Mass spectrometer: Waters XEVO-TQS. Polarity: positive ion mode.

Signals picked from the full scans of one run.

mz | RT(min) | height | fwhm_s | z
118.113 | 18.37 | 3.7e6 | 47 | -
56.073 | 18.37 | 3.3e6 | 35 | -
201.918 | 18.42 | 4.4e6 | 57 | -
226.950 | 18.42 | 4.3e6 | 54 | -
166.834 | 18.42 | 4.2e6 | 79 | -
136.936 | 18.42 | 3.9e6 | 25 | -
199.421 | 18.47 | 4.4e6 | 41 | -
126.116 | 18.47 | 4.4e6 | 70 | -
166.770 | 18.47 | 4.4e6 | 28 | -
269.138 | 18.47 | 3.8e6 | 57 | -
239.113 | 18.47 | 3.7e6 | 16 | -
200.829 | 18.53 | 4.3e6 | 44 | -
183.160 | 18.53 | 4.3e6 | 60 | -
151.853 | 18.53 | 3.8e6 | 57 | -
226.502 | 18.58 | 4.7e6 | 19 | -
202.366 | 18.58 | 4.3e6 | 35 | -
295.129 | 18.58 | 4.1e6 | 35 | -
146.667 | 18.58 | 4.1e6 | 123 | -
138.152 | 18.58 | 4.1e6 | 57 | -
276.052 | 18.58 | 4.0e6 | 63 | -
227.014 | 18.58 | 4.0e6 | 41 | -
228.294 | 18.58 | 3.8e6 | 35 | -
294.937 | 18.63 | 4.8e6 | 22 | -
314.142 | 18.63 | 3.6e6 | 32 | -
125.796 | 18.68 | 4.8e6 | 32 | -
354.280 | 18.68 | 4.7e6 | 38 | -
295.193 | 18.68 | 4.5e6 | 54 | -
152.045 | 18.68 | 4.4e6 | 38 | -
171.188 | 18.68 | 4.3e6 | 32 | -
238.985 | 18.68 | 4.1e6 | 54 | -
228.102 | 18.68 | 4.1e6 | 35 | -
141.866 | 18.68 | 4.0e6 | 38 | -
354.088 | 18.74 | 4.4e6 | 47 | -
361.002 | 18.74 | 4.3e6 | 22 | -
56.201 | 18.74 | 4.1e6 | 22 | -
313.950 | 18.74 | 3.4e6 | 22 | -
346.470 | 18.79 | 4.8e6 | 47 | -
127.076 | 18.79 | 4.5e6 | 92 | -
127.140 | 18.79 | 4.3e6 | 60 | -
149.036 | 18.79 | 4.3e6 | 28 | -
171.316 | 18.79 | 4.1e6 | 38 | -
55.945 | 18.79 | 3.9e6 | 32 | -
152.813 | 18.79 | 3.9e6 | 28 | -
142.250 | 18.79 | 3.6e6 | 28 | -
113.951 | 18.84 | 4.9e6 | 146 | -
227.846 | 18.84 | 4.7e6 | 25 | -
167.026 | 18.84 | 4.2e6 | 35 | -
227.334 | 18.84 | 3.7e6 | 22 | -
110.110 | 18.90 | 4.8e6 | 32 | -
165.234 | 18.90 | 4.6e6 | 32 | -
280.149 | 18.90 | 4.4e6 | 32 | -
195.068 | 18.90 | 4.2e6 | 35 | -
295.257 | 18.90 | 4.1e6 | 32 | -
165.170 | 18.90 | 4.0e6 | 19 | -
209.792 | 18.90 | 4.0e6 | 60 | -
227.270 | 18.90 | 3.8e6 | 41 | -
275.860 | 18.90 | 3.5e6 | 19 | -
138.280 | 18.90 | 3.3e6 | 35 | -
252.941 | 18.95 | 4.0e6 | 25 | -
354.216 | 19.00 | 4.8e6 | 82 | -
275.924 | 19.00 | 4.6e6 | 73 | -
137.064 | 19.00 | 4.6e6 | 85 | -
151.917 | 19.00 | 4.5e6 | 38 | -
280.213 | 19.00 | 4.0e6 | 73 | -
163.121 | 19.00 | 3.9e6 | 25 | -
141.738 | 19.00 | 3.7e6 | 19 | -
137.000 | 19.05 | 4.7e6 | 149 | -
224.133 | 19.05 | 4.6e6 | 41 | -
280.085 | 19.05 | 4.6e6 | 44 | -
126.820 | 19.05 | 4.1e6 | 41 | -
165.298 | 19.05 | 4.1e6 | 35 | -
190.970 | 19.05 | 3.8e6 | 19 | -
149.100 | 19.11 | 4.7e6 | 187 | -
127.204 | 19.11 | 4.6e6 | 19 | -
279.893 | 19.11 | 4.2e6 | 35 | -
182.904 | 19.16 | 4.8e6 | 41 | -
224.005 | 19.16 | 4.6e6 | 76 | -
149.292 | 19.16 | 4.5e6 | 19 | -
146.603 | 19.16 | 4.3e6 | 32 | -
138.152 | 19.16 | 3.8e6 | 13 | -
294.873 | 19.16 | 3.6e6 | 51 | -
185.080 | 19.21 | 4.8e6 | 22 | -
158.255 | 19.21 | 4.7e6 | 19 | -
223.877 | 19.26 | 4.8e6 | 54 | -
276.180 | 19.26 | 4.7e6 | 155 | -
153.006 | 19.26 | 4.0e6 | 51 | -
163.057 | 19.26 | 3.9e6 | 22 | -
295.065 | 19.32 | 4.5e6 | 25 | -
312.734 | 19.32 | 4.2e6 | 16 | -
141.866 | 19.32 | 4.0e6 | 19 | -
191.034 | 19.37 | 4.8e6 | 76 | -
312.606 | 19.37 | 4.7e6 | 28 | -
125.988 | 19.37 | 4.7e6 | 142 | -
136.872 | 19.37 | 4.5e6 | 98 | -
171.124 | 19.37 | 4.4e6 | 32 | -
190.778 | 19.37 | 4.0e6 | 25 | -
122.403 | 19.37 | 3.8e6 | 35 | -
314.334 | 19.42 | 4.5e6 | 19 | -
304.796 | 19.42 | 4.4e6 | 193 | -
209.856 | 19.42 | 4.2e6 | 25 | -
165.234 | 19.48 | 4.9e6 | 25 | -
148.908 | 19.48 | 4.5e6 | 47 | -
195.132 | 19.48 | 4.3e6 | 60 | -
125.412 | 19.48 | 4.3e6 | 63 | -
126.884 | 19.48 | 3.9e6 | 35 | -
110.110 | 19.53 | 4.8e6 | 25 | -
126.308 | 19.53 | 4.7e6 | 98 | -
206.911 | 19.53 | 4.4e6 | 41 | -
280.149 | 19.58 | 4.5e6 | 41 | -
280.277 | 19.58 | 4.4e6 | 44 | -
137.320 | 19.58 | 3.7e6 | 22 | -
280.021 | 19.63 | 4.7e6 | 28 | -
280.085 | 19.63 | 4.5e6 | 25 | -
152.941 | 19.63 | 4.4e6 | 47 | -
239.049 | 19.63 | 4.3e6 | 22 | -
83.028 | 19.63 | 4.2e6 | 44 | -
226.950 | 19.63 | 4.0e6 | 19 | -
127.268 | 19.63 | 4.0e6 | 35 | -
224.133 | 19.69 | 4.9e6 | 25 | -
136.488 | 19.69 | 4.8e6 | 16 | -
149.036 | 19.69 | 4.6e6 | 22 | -
136.936 | 19.74 | 4.6e6 | 60 | -
276.052 | 19.74 | 4.5e6 | 60 | -
170.996 | 19.74 | 4.2e6 | 38 | -
312.798 | 19.79 | 4.4e6 | 44 | -
168.115 | 19.84 | 4.5e6 | 32 | -
168.051 | 19.90 | 4.8e6 | 25 | -
82.772 | 19.90 | 4.6e6 | 38 | -
150.445 | 19.90 | 4.6e6 | 44 | -
113.823 | 19.95 | 4.7e6 | 35 | -
149.228 | 19.95 | 4.6e6 | 41 | -
295.193 | 19.95 | 4.3e6 | 19 | -
153.134 | 20.00 | 4.4e6 | 57 | -
295.321 | 20.00 | 3.7e6 | 13 | -
304.796 | 20.06 | 4.2e6 | 25 | -
303.772 | 20.06 | 4.1e6 | 25 | -
239.177 | 20.11 | 4.8e6 | 25 | -
97.753 | 20.11 | 4.6e6 | 28 | -
167.987 | 20.11 | 4.5e6 | 19 | -
113.887 | 20.11 | 4.4e6 | 32 | -
311.582 | 20.11 | 4.2e6 | 32 | -
171.188 | 20.11 | 3.7e6 | 19 | -
185.080 | 20.16 | 4.8e6 | 92 | -
127.012 | 20.16 | 4.6e6 | 114 | -
127.140 | 20.21 | 4.8e6 | 63 | -
167.090 | 20.21 | 4.7e6 | 35 | -
336.868 | 20.37 | 4.8e6 | 35 | -
181.687 | 20.37 | 4.7e6 | 25 | -
58.762 | 20.37 | 4.3e6 | 66 | -
126.052 | 20.42 | 4.6e6 | 155 | -
227.078 | 20.42 | 4.4e6 | 28 | -
207.039 | 20.48 | 4.6e6 | 79 | -
145.707 | 20.48 | 4.2e6 | 16 | -
212.097 | 20.58 | 4.9e6 | 32 | -
265.041 | 20.58 | 4.4e6 | 28 | -
280.149 | 20.69 | 4.6e6 | 19 | -
207.232 | 20.69 | 4.5e6 | 28 | -
314.014 | 20.69 | 4.5e6 | 63 | -
154.606 | 20.69 | 4.3e6 | 32 | -
305.052 | 20.79 | 4.4e6 | 22 | -
295.193 | 20.85 | 4.8e6 | 28 | -
337.060 | 20.85 | 4.4e6 | 25 | -
206.911 | 20.90 | 4.9e6 | 28 | -
167.026 | 20.90 | 4.6e6 | 35 | -
312.606 | 20.90 | 4.2e6 | 44 | -
167.218 | 20.90 | 4.2e6 | 22 | -
210.240 | 20.90 | 4.1e6 | 22 | -
83.092 | 21.00 | 4.7e6 | 19 | -
114.080 | 21.06 | 4.8e6 | 19 | -
196.092 | 21.06 | 4.6e6 | 22 | -
125.860 | 21.06 | 4.4e6 | 44 | -
114.015 | 21.11 | 4.9e6 | 47 | -
167.154 | 21.11 | 4.8e6 | 35 | -
278.677 | 21.32 | 4.7e6 | 28 | -
210.240 | 21.32 | 4.1e6 | 13 | -
364.075 | 21.48 | 4.7e6 | 25 | -
211.841 | 21.64 | 4.8e6 | 16 | -
166.962 | 21.64 | 4.7e6 | 38 | -
182.391 | 22.11 | 4.7e6 | 57 | -
149.676 | 22.32 | 4.8e6 | 28 | -
346.406 | 22.48 | 4.8e6 | 35 | -
212.033 | 22.80 | 4.5e6 | 19 | -
174.581 | 22.85 | 4.9e6 | 16 | -
160.304 | 22.85 | 4.6e6 | 47 | -
187.129 | 22.90 | 4.6e6 | 28 | -
146.219 | 23.01 | 4.8e6 | 13 | -
144.042 | 23.06 | 4.4e6 | 25 | -
344.678 | 23.17 | 4.9e6 | 66 | -
156.911 | 23.38 | 4.8e6 | 44 | -
158.639 | 23.48 | 4.7e6 | 35 | -
227.526 | 23.54 | 4.5e6 | 44 | -
195.708 | 23.59 | 4.8e6 | 60 | -
81.171 | 23.69 | 4.3e6 | 22 | -
101.659 | 23.75 | 4.8e6 | 32 | -
209.920 | 23.85 | 4.5e6 | 54 | -
165.362 | 23.91 | 4.2e6 | 32 | -
145.835 | 23.96 | 4.4e6 | 22 | -
210.048 | 24.01 | 4.7e6 | 25 | -
145.963 | 24.01 | 4.5e6 | 19 | -
167.987 | 24.01 | 4.0e6 | 28 | -
242.890 | 24.06 | 4.8e6 | 25 | -
275.156 | 24.12 | 4.7e6 | 32 | -
184.696 | 24.17 | 4.9e6 | 28 | -
186.681 | 24.17 | 4.3e6 | 19 | -
143.914 | 24.22 | 4.5e6 | 41 | -
183.480 | 24.27 | 4.0e6 | 22 | -
333.539 | 24.38 | 4.7e6 | 60 | -
243.147 | 24.38 | 4.6e6 | 25 | -
345.702 | 24.38 | 4.3e6 | 35 | -
146.091 | 24.54 | 4.8e6 | 44 | -
144.106 | 24.54 | 4.4e6 | 25 | -
142.762 | 24.54 | 4.3e6 | 28 | -
143.786 | 24.54 | 3.8e6 | 25 | -
